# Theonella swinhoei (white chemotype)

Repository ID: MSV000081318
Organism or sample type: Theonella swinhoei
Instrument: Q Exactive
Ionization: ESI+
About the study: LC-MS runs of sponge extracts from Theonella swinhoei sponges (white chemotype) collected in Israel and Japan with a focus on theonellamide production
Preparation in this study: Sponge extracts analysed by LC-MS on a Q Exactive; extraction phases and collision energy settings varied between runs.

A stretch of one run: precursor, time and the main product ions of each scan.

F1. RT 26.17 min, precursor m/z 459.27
m/e,rel. int. %
98.9846,10
107.0302,7
125.0000,100
129.0431,9
133.0860,32
169.0261,46
177.1122,5
213.0527,9
231.0630,5
257.0786,5

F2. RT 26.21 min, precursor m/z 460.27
m/e,rel. int. %
98.9846,9
125.0000,100
129.0429,5
133.0860,29
169.0260,48
177.1124,5
213.0523,7
231.0624,4
319.1150,5
359.0277,7

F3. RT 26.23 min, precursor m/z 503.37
m/e,rel. int. %
117.0911,8
119.0858,5
124.9999,100
133.0860,22
169.0259,47
177.1121,7
213.0518,9
231.0626,4
257.0782,7
501.3397,5

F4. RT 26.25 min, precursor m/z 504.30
m/e,rel. int. %
115.0759,4
117.0913,9
125.0000,100
133.0860,22
169.0261,45
177.1125,6
184.0732,3
213.0518,8
257.0788,5
502.3413,8

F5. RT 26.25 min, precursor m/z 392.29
m/e,rel. int. %
89.0602,14
124.9999,17
129.0430,6
133.0859,7
149.0233,100
150.0266,11
167.0337,6
169.0260,9
227.2003,64
228.2039,6

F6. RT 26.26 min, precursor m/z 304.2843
m/e,rel. int. %
57.0707,51
58.0660,28
71.0863,57
74.0607,46
85.1018,28
111.0445,38
122.0814,100
157.0859,48
256.2633,32
304.2842,55

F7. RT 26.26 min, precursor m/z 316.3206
m/e,rel. int. %
57.0707,13
70.0658,5
71.0863,9
81.0704,3
85.1017,7
88.0762,20
95.0861,4
106.0866,43
298.3094,5
316.3205,100

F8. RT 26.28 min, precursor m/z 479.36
m/e,rel. int. %
103.0758,3
107.0302,3
125.0001,5
129.0430,3
133.0860,3
169.0259,3
199.1693,11
227.2005,100
228.2039,17
401.2871,7

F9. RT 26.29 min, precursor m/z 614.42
m/e,rel. int. %
133.0860,9
177.1122,1
199.1692,61
200.1725,9
227.2004,100
228.2038,27
229.2060,3
307.2624,2
533.3684,2
557.2194,1

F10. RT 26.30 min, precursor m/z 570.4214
m/e,rel. int. %
57.0707,4
59.0500,4
71.0863,5
85.1017,4
87.0447,4
89.0603,29
133.0861,9
199.1693,19
227.2005,100
228.2039,25

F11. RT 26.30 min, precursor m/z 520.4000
m/e,rel. int. %
117.0914,10
125.0001,100
133.0861,35
169.0261,74
177.1122,14
213.0523,20
257.0784,15
299.0617,13
363.1412,12
503.2978,18

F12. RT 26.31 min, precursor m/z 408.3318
m/e,rel. int. %
57.0707,3
59.0500,2
71.0862,3
89.0603,5
103.0758,3
125.0000,7
149.0234,6
199.1693,11
227.2004,100
228.2038,17

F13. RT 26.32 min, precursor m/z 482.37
m/e,rel. int. %
104.1074,5
117.0912,4
125.0000,4
133.0860,20
177.1121,4
184.0733,9
199.1692,11
227.2005,100
228.2038,26
401.2870,6

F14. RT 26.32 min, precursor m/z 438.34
m/e,rel. int. %
107.0301,6
124.9999,15
129.0430,6
133.0860,43
169.0261,6
177.1120,9
199.1693,6
227.2003,100
228.2037,22
357.2602,6

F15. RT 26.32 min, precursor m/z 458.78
m/e,rel. int. %
98.9847,9
125.0000,100
133.0860,33
169.0260,48
177.1118,5
213.0521,9
231.0626,6
257.0783,4
275.0883,5
319.1146,7

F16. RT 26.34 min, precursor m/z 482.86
m/e,rel. int. %
104.1073,5
117.0913,5
133.0860,27
177.1121,6
184.0734,10
199.1693,13
227.2005,100
228.2039,23
401.2868,5
425.1386,5

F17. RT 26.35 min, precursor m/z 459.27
m/e,rel. int. %
98.9847,9
125.0001,100
133.0861,34
169.0261,45
177.1118,5
213.0520,7
231.0636,5
257.0781,5
319.1138,5
457.3139,4

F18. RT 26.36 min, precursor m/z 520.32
m/e,rel. int. %
117.0913,11
125.0001,100
133.0860,36
169.0261,76
177.1122,14
213.0522,20
257.0783,16
299.0617,11
363.1410,12
503.2976,17

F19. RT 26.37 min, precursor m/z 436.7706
m/e,rel. int. %
71.0863,5
89.0603,13
107.0302,6
125.0001,10
129.0430,5
169.0259,5
199.1691,6
227.2005,100
228.2039,10
357.2610,6

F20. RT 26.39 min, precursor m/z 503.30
m/e,rel. int. %
107.0856,4
109.1013,8
121.1012,4
125.0001,100
133.0858,20
133.1011,4
169.0260,46
177.1112,4
213.0525,4
257.0778,4

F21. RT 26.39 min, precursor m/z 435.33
m/e,rel. int. %
98.9847,4
119.0858,7
120.0891,4
125.0000,8
133.0860,4
169.0261,5
199.1693,11
227.2004,100
228.2038,18
357.2607,5

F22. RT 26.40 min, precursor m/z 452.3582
m/e,rel. int. %
57.0706,2
59.0500,6
71.0862,1
89.0603,3
95.0859,2
103.0758,4
199.1693,10
227.2004,100
228.2038,17
229.2059,1

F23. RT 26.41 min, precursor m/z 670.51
m/e,rel. int. %
227.2004,100
388.3424,2
432.3676,3
458.3838,3
470.2961,3
476.3942,6
608.4736,3
652.4992,12
653.5027,6
670.5098,15

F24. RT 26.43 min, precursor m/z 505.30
m/e,rel. int. %
115.0757,3
117.0913,8
125.0000,100
133.0861,19
134.0895,3
169.0260,44
177.1125,6
213.0525,8
231.0627,4
257.0787,5

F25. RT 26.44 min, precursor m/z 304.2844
m/e,rel. int. %
57.0707,58
71.0863,63
74.0607,55
85.1018,32
111.0444,68
113.0601,36
122.0814,100
157.0860,80
256.2633,39
304.2843,62

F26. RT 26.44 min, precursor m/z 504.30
m/e,rel. int. %
115.0757,3
117.0913,7
125.0000,100
133.0860,21
169.0260,45
177.1122,7
187.0368,3
213.0520,8
231.0624,4
257.0781,5

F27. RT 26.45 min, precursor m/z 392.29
m/e,rel. int. %
89.0603,12
125.0000,15
133.0859,7
149.0233,100
150.0267,10
167.0339,6
169.0260,6
199.1693,6
227.2003,92
228.2038,12

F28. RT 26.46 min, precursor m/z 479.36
m/e,rel. int. %
103.0758,3
107.0302,2
125.0000,4
133.0861,2
169.0261,2
199.1692,14
227.2004,100
228.2038,16
323.0863,2
401.2872,11

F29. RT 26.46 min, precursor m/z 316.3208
m/e,rel. int. %
57.0707,9
69.0706,2
70.0659,5
71.0863,9
81.0705,3
85.1017,6
88.0763,18
106.0867,41
298.3102,5
316.3207,100

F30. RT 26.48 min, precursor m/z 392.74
m/e,rel. int. %
89.0602,9
125.0000,11
133.0861,5
149.0233,100
150.0267,10
167.0338,6
169.0259,5
199.1693,7
227.2004,89
228.2036,12

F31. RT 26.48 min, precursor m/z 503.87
m/e,rel. int. %
115.0759,5
117.0912,10
125.0000,100
133.0860,21
169.0260,43
177.1121,6
213.0518,7
257.0788,5
501.3403,9
502.3427,7

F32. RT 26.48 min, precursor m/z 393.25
m/e,rel. int. %
89.0603,17
125.0001,18
133.0860,7
149.0234,100
150.0268,12
167.0338,7
169.0261,9
199.1692,7
227.2005,97
228.2039,16

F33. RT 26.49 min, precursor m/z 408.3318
m/e,rel. int. %
57.0707,3
59.0500,2
71.0863,2
89.0604,2
103.0758,3
125.0001,2
149.0234,6
199.1693,10
227.2005,100
228.2039,16

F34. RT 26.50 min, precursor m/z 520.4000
m/e,rel. int. %
117.0913,8
125.0000,100
133.0860,34
169.0260,75
177.1122,14
213.0522,21
231.0627,8
257.0784,15
363.1411,12
503.2978,19

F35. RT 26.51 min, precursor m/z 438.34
m/e,rel. int. %
107.0302,6
125.0002,7
129.0430,3
133.0861,40
177.1124,9
199.1694,16
227.2006,100
228.2040,33
357.2612,10
381.1115,6

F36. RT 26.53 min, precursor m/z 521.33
m/e,rel. int. %
117.0914,3
125.0001,21
133.0860,8
169.0261,15
177.1122,3
213.0521,4
227.2005,100
257.0782,3
363.1408,2
503.2970,4

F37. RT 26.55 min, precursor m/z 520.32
m/e,rel. int. %
117.0914,7
125.0000,100
133.0860,32
169.0260,74
177.1121,12
213.0522,19
231.0628,8
257.0782,17
363.1410,12
503.2979,18

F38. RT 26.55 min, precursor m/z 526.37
m/e,rel. int. %
133.0860,10
177.1123,2
199.1692,52
200.1726,7
227.2005,100
228.2039,21
229.2063,2
445.3139,5
446.3170,1
469.1646,4

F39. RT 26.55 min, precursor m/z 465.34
m/e,rel. int. %
109.1016,2
124.9999,2
133.0860,15
171.1378,13
177.1124,2
227.2004,100
228.2038,15
359.0294,2
360.0286,2
361.0260,3

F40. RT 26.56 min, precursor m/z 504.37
m/e,rel. int. %
109.1014,6
125.0000,100
127.1117,5
133.0861,19
169.0260,45
177.1124,7
213.0523,10
227.2013,6
231.0626,5
257.0793,7

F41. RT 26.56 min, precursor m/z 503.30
m/e,rel. int. %
115.0756,3
117.0913,5
125.0000,100
133.0860,17
169.0260,43
170.0296,2
177.1120,7
213.0524,8
231.0620,3
257.0776,4

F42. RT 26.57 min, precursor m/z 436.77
m/e,rel. int. %
107.0286,2
124.9984,4
129.0430,2
133.0861,3
169.0259,2
199.1693,11
200.1732,1
227.2005,100
228.2038,13
357.2608,5

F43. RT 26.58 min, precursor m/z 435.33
m/e,rel. int. %
119.0857,13
120.0892,8
125.0000,12
129.0431,6
133.0860,6
169.0259,7
199.1692,13
227.2004,100
228.2037,16
357.2607,17

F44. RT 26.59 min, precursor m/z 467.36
m/e,rel. int. %
97.1017,3
109.1014,4
133.0860,22
177.1121,4
199.1691,5
227.2004,100
228.2037,20
284.9819,3
328.0110,4
329.0085,5

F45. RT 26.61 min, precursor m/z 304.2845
m/e,rel. int. %
56.0504,27
57.0707,48
58.0660,32
71.0863,51
74.0607,53
111.0444,38
122.0814,100
157.0859,42
256.2632,33
304.2842,56

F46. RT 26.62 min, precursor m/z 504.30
m/e,rel. int. %
117.0913,6
124.9999,100
126.0035,3
133.0859,17
169.0260,44
170.0295,3
177.1116,6
213.0520,9
231.0621,4
257.0781,6

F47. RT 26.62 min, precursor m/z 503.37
m/e,rel. int. %
117.0915,7
125.0000,100
133.0859,20
169.0259,46
177.1118,6
213.0521,10
231.0625,3
257.0780,5
275.0878,4
501.3384,3

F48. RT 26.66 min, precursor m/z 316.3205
m/e,rel. int. %
57.0707,11
70.0658,5
71.0862,9
85.1018,6
88.0762,18
95.0860,2
106.0866,42
107.0908,2
298.3098,4
316.3205,100

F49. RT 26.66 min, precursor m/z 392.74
m/e,rel. int. %
89.0602,7
125.0001,6
133.0861,3
149.0233,100
150.0266,10
167.0338,6
199.1693,9
227.2003,94
228.2037,12
313.2348,5

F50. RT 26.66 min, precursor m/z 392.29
m/e,rel. int. %
89.0602,7
124.9999,6
149.0233,100
150.0266,11
167.0338,6
169.0261,3
199.1692,7
227.2003,87
228.2037,11
313.2343,5

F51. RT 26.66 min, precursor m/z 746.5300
m/e,rel. int. %
173.0598,5
177.1122,2
184.0733,7
227.2006,100
228.2037,29
229.2061,3
244.2635,5
288.2895,11
307.2630,3
665.4442,2

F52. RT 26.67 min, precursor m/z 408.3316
m/e,rel. int. %
57.0707,2
59.0500,2
71.0862,3
89.0603,3
95.0861,2
103.0757,3
149.0233,7
199.1692,11
227.2004,100
228.2038,17

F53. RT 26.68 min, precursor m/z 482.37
m/e,rel. int. %
103.0758,4
104.1074,38
109.1015,4
133.0859,4
184.0733,70
185.0770,4
199.1690,10
227.2004,100
228.2038,49
229.2064,6

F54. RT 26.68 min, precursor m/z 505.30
m/e,rel. int. %
115.0755,3
117.0912,5
125.0000,100
126.0033,3
133.0860,20
169.0260,42
177.1124,5
213.0518,8
231.0627,3
257.0778,4

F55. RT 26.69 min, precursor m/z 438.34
m/e,rel. int. %
125.0001,5
133.0860,39
141.1636,3
177.1120,9
199.1692,11
227.2004,100
228.2038,24
357.2607,13
358.2635,3
381.1120,7

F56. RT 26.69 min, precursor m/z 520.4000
m/e,rel. int. %
125.0000,100
133.0860,33
169.0260,73
177.1122,13
213.0522,18
231.0626,8
257.0782,15
301.1042,7
363.1412,12
503.2976,18

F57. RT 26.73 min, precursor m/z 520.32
m/e,rel. int. %
125.0001,100
133.0861,33
169.0261,75
177.1122,13
213.0524,20
231.0629,8
257.0785,16
275.0888,8
363.1414,13
503.2980,19

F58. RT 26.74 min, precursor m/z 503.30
m/e,rel. int. %
117.0916,6
125.0001,100
133.0861,23
169.0261,51
177.1128,6
213.0526,10
231.0630,2
257.0777,6
275.0881,3
301.1028,3

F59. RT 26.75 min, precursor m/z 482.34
m/e,rel. int. %
104.1074,5
133.0860,19
177.1122,4
184.0734,9
199.1693,100
200.1727,14
227.2005,73
228.2039,22
401.2876,5
425.1387,6

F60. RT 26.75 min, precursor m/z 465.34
m/e,rel. int. %
109.1017,3
125.0000,3
133.0860,14
171.1380,15
227.2005,100
228.2038,17
256.2268,4
359.0277,4
360.0287,7
361.0260,6
